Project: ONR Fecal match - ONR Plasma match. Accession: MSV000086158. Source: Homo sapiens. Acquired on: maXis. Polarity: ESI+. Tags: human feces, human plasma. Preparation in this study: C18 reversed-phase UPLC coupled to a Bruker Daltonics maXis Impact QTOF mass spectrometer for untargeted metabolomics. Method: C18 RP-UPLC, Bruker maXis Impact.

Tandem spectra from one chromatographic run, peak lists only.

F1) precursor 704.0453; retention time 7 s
582.0322 7
602.0217 14
644.0110 100
645.0083 14
646.0162 8

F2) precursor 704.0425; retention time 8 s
602.0188 14
622.0275 8
644.0109 100
645.0156 9
646.0157 4

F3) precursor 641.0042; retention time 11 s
602.0243 100
603.0179 29
622.0295 15

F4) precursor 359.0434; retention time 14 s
126.9731 5
132.0031 26
146.0188 13
160.0356 6
189.0629 6
199.9907 36
204.0241 24
226.0053 10
243.0332 7
255.0338 24
257.0478 17
269.0481 100
270.0507 10
283.0282 6
287.0568 8
301.0390 39
315.0548 10
359.0427 73

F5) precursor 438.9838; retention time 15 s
80.9486 8
82.9436 5
135.0022 5
138.9060 5
140.9034 3
154.9688 8
160.0332 3
162.0507 5
164.9300 11
199.9909 8
214.8930 4
255.0302 8
256.8239 4
335.0223 4
337.0364 4
381.0232 30
403.0080 100
404.0097 10

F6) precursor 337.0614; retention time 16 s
132.0027 45
138.0531 7
146.0183 40
160.0342 9
175.0450 24
178.0087 20
189.0614 6
203.0767 31
204.0241 63
217.0561 7
221.0501 11
233.0507 19
235.0649 6
247.0645 8
261.0457 13
279.0558 67
280.0598 6
337.0617 100

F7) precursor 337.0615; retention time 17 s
132.0035 54
138.0525 17
146.0186 38
160.0349 15
175.0432 32
178.0086 27
182.0420 9
203.0760 40
204.0241 86
221.0516 17
221.0865 9
233.0507 23
235.0659 8
247.0632 12
261.0450 13
279.0573 82
317.0527 9
337.0611 100

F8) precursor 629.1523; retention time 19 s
160.0593 5
243.0676 5
268.9714 4
287.0537 3
293.0973 8
315.0783 12
331.0451 13
337.0620 100
338.0662 14
350.0215 3
393.0269 3

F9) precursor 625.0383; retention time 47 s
477.9897 4
540.0058 11
558.0167 3
622.0285 100
623.0308 17

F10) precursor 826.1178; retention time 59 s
188.0705 32
189.0746 5
205.0960 14
622.0294 100
623.0328 14

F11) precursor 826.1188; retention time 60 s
188.0703 37
189.0738 4
205.0968 13
206.1000 3
622.0284 100
623.0311 14

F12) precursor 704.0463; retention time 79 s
602.0236 11
644.0128 100
645.0119 15
685.9807 5

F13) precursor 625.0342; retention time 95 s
477.9892 4
540.0066 11
558.0165 3
622.0288 100
623.0317 18

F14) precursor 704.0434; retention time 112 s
602.0215 15
644.0098 100
645.0114 13
685.9883 5

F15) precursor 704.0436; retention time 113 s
602.0221 14
644.0068 100
645.0090 11
685.9773 6

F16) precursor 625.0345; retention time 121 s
477.9907 4
540.0062 12
558.0177 4
622.0288 100
623.0316 19

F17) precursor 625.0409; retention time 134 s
477.9893 4
540.0067 11
558.0152 4
622.0292 100
623.0311 17

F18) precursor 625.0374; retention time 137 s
477.9888 5
540.0061 11
558.0161 4
622.0287 100
623.0314 18

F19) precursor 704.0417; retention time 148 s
644.0104 100
645.0048 12
646.0174 4

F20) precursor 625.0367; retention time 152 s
477.9887 4
540.0059 11
558.0173 4
622.0287 100
623.0317 18

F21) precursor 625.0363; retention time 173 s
477.9900 4
540.0075 10
558.0171 3
622.0290 100
623.0314 17

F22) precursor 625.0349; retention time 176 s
477.9904 4
540.0063 12
558.0167 4
622.0286 100
623.0317 18

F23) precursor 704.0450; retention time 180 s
582.0150 5
602.0254 12
644.0106 100
645.0200 12

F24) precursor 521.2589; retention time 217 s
298.9763 4
337.1025 5
521.2582 100

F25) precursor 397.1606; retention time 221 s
253.0312 1
361.1832 9
397.1592 100

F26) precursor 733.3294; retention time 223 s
175.0710 20
175.1186 29
185.0555 31
187.0710 47
242.0766 64
244.0936 25
260.0872 30
284.0878 17
359.1203 24
361.1397 24
389.1287 23
445.2523 75
446.2497 18
543.1623 20
561.1799 16
574.2933 54
645.3323 100
646.3328 45

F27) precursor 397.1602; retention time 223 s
361.1814 7
362.1834 2
397.1598 100

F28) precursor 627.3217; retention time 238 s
477.9911 4
479.9944 4
542.0094 12
560.0329 4
623.0345 4
624.0330 100
625.0395 23
625.3392 4
627.3223 18

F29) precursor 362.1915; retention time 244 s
203.0471 44
218.1597 47
227.0570 47
362.1917 100

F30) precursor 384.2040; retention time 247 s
89.0596 8
133.0836 9
277.0963 5
331.2167 5
384.2046 100

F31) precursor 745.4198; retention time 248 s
745.4197 100

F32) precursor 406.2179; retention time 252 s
80.9487 6
89.0617 8
223.0934 9
224.1238 13
246.1868 28
264.1931 13
341.2378 7
359.1845 7
403.2093 7
406.2172 100

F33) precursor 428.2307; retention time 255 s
89.0602 3
131.0018 2
133.0861 2
174.0724 2
177.1134 4
196.0817 2
233.0691 3
248.1410 2
277.0931 2
359.0166 2
425.2195 8
425.7192 5
426.2420 2
428.2294 100

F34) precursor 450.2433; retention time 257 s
89.0590 6
147.0482 2
165.0587 2
166.0876 2
177.1164 2
189.0422 2
218.0964 2
233.0678 3
277.0975 3
284.1346 2
304.1887 2
321.1190 2
425.2204 3
436.2700 2
447.2333 9
447.7411 5
448.2443 3
450.2436 100

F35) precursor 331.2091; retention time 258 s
105.0335 1
181.0188 1
191.0773 2
212.1009 3
227.1194 4
241.0940 1
243.1602 3
255.1125 11
283.1097 2
301.1212 2
329.1935 5
331.2095 100

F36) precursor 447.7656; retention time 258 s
89.0605 100
133.0841 46
233.0696 45

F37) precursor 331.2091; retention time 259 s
210.0904 2
212.1043 2
227.1174 5
238.0877 2
240.0907 2
241.0994 3
255.1115 14
256.1213 2
283.1068 2
329.1931 5
331.2089 100

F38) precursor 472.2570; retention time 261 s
89.0599 3
100.9899 1
122.0640 1
133.0874 1
166.0907 1
177.1103 2
189.0431 1
196.0833 1
218.0982 1
233.0654 1
447.2353 2
469.2466 5
469.7525 3
470.2578 2
470.7434 1
472.2557 100

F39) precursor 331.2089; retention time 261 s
171.0799 6
198.0784 11
209.1104 6
212.1039 6
212.9240 7
213.1005 12
224.1000 6
226.0725 22
227.0778 5
227.1137 8
229.0971 10
240.0931 15
241.0983 70
255.1095 16
283.1071 26
329.1965 17
331.2082 100

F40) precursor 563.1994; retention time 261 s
345.1855 2
491.2403 2
527.2213 10
529.2213 3
530.2270 3
563.1992 100

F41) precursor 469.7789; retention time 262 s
99.0812 100
233.0771 83
452.2638 83

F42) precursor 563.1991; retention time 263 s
159.0876 5
199.0174 6
217.0294 10
253.0652 8
311.0853 5
333.0632 6
334.0637 8
389.2298 36
390.2330 6
494.2633 8
527.2255 8
544.2369 5
563.1995 100

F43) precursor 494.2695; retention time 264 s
129.0549 3
332.2234 13
333.0696 4
350.2303 3
453.1918 3
455.1844 7
464.2671 5
469.2516 3
491.1600 64
491.2720 3
492.1628 20
492.2919 6
494.2715 100

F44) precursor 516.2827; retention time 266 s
89.0593 2
133.0846 4
144.0751 1
163.0278 1
177.1108 2
306.1535 1
485.1976 1
513.2751 4
513.7806 1
514.2715 1
516.2831 100

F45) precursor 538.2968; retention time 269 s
89.0597 1
133.0854 2
177.1107 2
535.2897 3
535.7876 2
536.2787 2
538.2958 100

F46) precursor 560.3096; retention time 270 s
133.0866 1
144.0751 2
166.0889 1
177.1114 3
199.0233 2
217.0335 1
243.1736 1
347.2189 1
387.2186 3
388.2201 1
557.2959 4
557.7944 1
560.3092 100

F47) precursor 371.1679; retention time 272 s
181.1245 5
298.9855 4
355.9543 5
371.1661 100

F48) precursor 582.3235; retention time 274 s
129.0512 3
177.1090 3
522.2675 6
523.2717 3
582.3231 100

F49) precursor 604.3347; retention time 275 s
89.0651 1
133.0851 2
177.1106 2
601.3207 2
604.3354 100

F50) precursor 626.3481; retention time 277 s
476.9965 4
541.0081 11
559.0186 4
622.0264 5
623.0326 100
624.0323 30
626.3484 24

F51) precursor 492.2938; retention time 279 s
89.0591 8
134.9996 4
305.1804 4
328.2277 10
364.2440 8
377.1034 5
490.2780 5
492.2938 100

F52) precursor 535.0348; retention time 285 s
142.0716 7
144.0857 7
148.0029 5
188.0742 43
293.9575 15
300.9937 11
301.9838 21
302.9880 100
303.9894 14
304.9919 12
319.9919 7
346.9821 6
347.9687 7
348.9761 59
349.9790 17
350.9776 7
427.1505 6
535.0340 10

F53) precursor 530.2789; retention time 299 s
136.9226 25
154.9315 20
164.9214 19
172.9429 7
177.9485 9
190.9526 7
195.9584 8
213.9693 7
327.1627 7
345.1725 13
363.1827 7
407.1202 32
408.1198 10
425.1296 36
426.1313 8
443.1396 100
444.1419 22
445.1398 6

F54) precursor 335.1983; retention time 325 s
103.0528 4
105.0701 100
106.0737 11
139.0738 3
231.1358 5
243.1337 14
335.1980 45

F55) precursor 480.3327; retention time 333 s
85.0296 6
294.1278 5
316.2622 69
317.2707 21
323.1976 5
334.2764 10
356.1320 5
478.3362 8
480.3331 100

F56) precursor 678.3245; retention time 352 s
502.2949 100
503.2942 37
504.3043 36
505.3079 5
678.3245 31

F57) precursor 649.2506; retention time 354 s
283.1112 4
299.1404 100
300.1425 24
301.1189 6
326.1244 13
327.1255 8
428.1524 4
429.1545 4
495.2882 3
649.2493 6

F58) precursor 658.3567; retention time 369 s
110.0607 9
211.1474 4
215.1792 5
229.1595 6
243.1741 6
321.2599 8
322.2633 6
337.2555 7
339.2684 40
340.2686 10
355.2560 5
448.3208 100
449.3252 27
450.3289 7
464.3158 11
466.3299 11
467.3357 5
484.3387 6

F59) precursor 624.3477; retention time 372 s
255.2107 15
273.2209 4
477.9887 4
540.0070 11
558.0174 3
622.0289 100

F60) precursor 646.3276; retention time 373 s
451.2808 16
452.2786 3
469.2922 100
470.2965 29
471.2960 5
511.3033 6
646.3274 11

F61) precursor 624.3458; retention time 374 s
255.2109 17
256.2141 3
477.9893 5
540.0061 13
558.0160 4
622.0288 100

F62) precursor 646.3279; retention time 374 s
179.0688 3
451.2832 14
452.2897 4
469.2926 100
470.2967 30
471.2973 6
511.3070 8
646.3257 16

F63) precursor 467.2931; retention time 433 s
331.2599 7
385.3025 5
429.3348 17
449.2637 9
467.2954 100

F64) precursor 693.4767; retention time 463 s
165.0518 3
345.2411 4
446.2280 3
693.4753 100

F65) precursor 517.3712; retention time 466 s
343.2201 13
344.2253 3
345.2355 5
349.1936 3
446.2269 7
517.3704 100

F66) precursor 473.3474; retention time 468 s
140.0397 17
151.1126 5
355.2174 5
473.3446 100

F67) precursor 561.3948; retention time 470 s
355.2148 5
559.4017 13
561.3988 100

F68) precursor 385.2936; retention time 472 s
297.2776 9
324.3265 17
355.2170 11
385.2924 100

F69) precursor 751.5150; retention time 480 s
357.2337 1
751.5174 100

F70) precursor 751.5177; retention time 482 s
137.0553 2
751.5165 100

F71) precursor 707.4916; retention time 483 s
707.4935 100

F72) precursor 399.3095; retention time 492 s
123.0422 5
125.0205 4
197.0775 5
283.2617 7
311.2945 31
312.2988 10
343.2231 13
397.1904 5
399.3091 100

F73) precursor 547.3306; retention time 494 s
197.0787 5
263.0494 11
319.1091 40
320.1141 8
375.1716 100
376.1776 23
377.1794 7
431.2326 30
432.2353 9
453.2159 4
487.2943 6
488.3045 4
509.2788 41
510.2829 10
511.3312 4

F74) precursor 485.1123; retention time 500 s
80.9488 4
109.0989 6
153.1271 14
179.1436 4
263.0469 32
263.2332 4
264.0506 9
319.1106 56
320.1115 10
337.1187 7
343.2259 7
375.1294 6
375.1712 100
376.1750 8
431.2371 15
432.2332 4
485.1119 37
